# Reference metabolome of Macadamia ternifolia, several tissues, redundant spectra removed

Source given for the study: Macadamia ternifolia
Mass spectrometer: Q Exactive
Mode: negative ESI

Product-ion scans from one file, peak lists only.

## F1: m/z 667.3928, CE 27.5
top (above 70% of base peak) at m/z 667.393.
high (30-70%) at m/z 71.013.
mid (10-30%) at m/z 59.013; 101.024; 85.028; 505.340; 89.023; 113.024.
low (below 10%) at m/z 73.028; 119.034.

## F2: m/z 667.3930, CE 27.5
top (above 70% of base peak) at m/z 667.393.
high (30-70%) at m/z 71.013.
mid (10-30%) at m/z 59.013; 145.029; 101.024; 89.023; 85.028; 307.083; 113.024.
low (below 10%) at m/z 505.340.

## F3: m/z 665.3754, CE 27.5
top (above 70% of base peak) at m/z 665.378.
high (30-70%) at m/z 629.392; 341.271.
mid (10-30%) at m/z 71.013; 59.013; 101.024; 630.396; 503.325.
low (below 10%) at m/z 113.024; 171.138.

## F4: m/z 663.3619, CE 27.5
top (above 70% of base peak) at m/z 279.234.
high (30-70%) at m/z 341.110; 71.013; 59.013; 89.023; 323.099.
mid (10-30%) at m/z 113.023; 101.024; 603.340; 119.034.

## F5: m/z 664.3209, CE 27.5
top (above 70% of base peak) at m/z 61.987.

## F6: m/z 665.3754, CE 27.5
top (above 70% of base peak) at m/z 665.378.
high (30-70%) at m/z 629.392; 341.271.
mid (10-30%) at m/z 71.013; 59.013; 101.024; 630.396; 503.325.
low (below 10%) at m/z 113.024; 171.138.

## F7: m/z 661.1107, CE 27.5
top (above 70% of base peak) at m/z 96.959.
low (below 10%) at m/z 563.142; 284.033.

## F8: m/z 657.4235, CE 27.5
top (above 70% of base peak) at m/z 495.370.
high (30-70%) at m/z 150.068.
mid (10-30%) at m/z 179.107; 496.374; 480.347.
low (below 10%) at m/z 164.084; 163.076; 149.060; 494.363; 209.118.

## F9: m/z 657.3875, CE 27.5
top (above 70% of base peak) at m/z 657.387.
high (30-70%) at m/z 79.956; 136.052; 165.092; 150.068.
mid (10-30%) at m/z 329.234; 495.333; 495.371; 209.118; 80.964.

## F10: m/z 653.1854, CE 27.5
top (above 70% of base peak) at m/z 146.024.
mid (10-30%) at m/z 118.029.
low (below 10%) at m/z 147.028.

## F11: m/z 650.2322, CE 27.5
top (above 70% of base peak) at m/z 61.987.

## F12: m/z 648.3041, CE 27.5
top (above 70% of base peak) at m/z 146.024.
high (30-70%) at m/z 162.019.
mid (10-30%) at m/z 147.032; 118.029.
low (below 10%) at m/z 436.214; 59.013; 135.008.
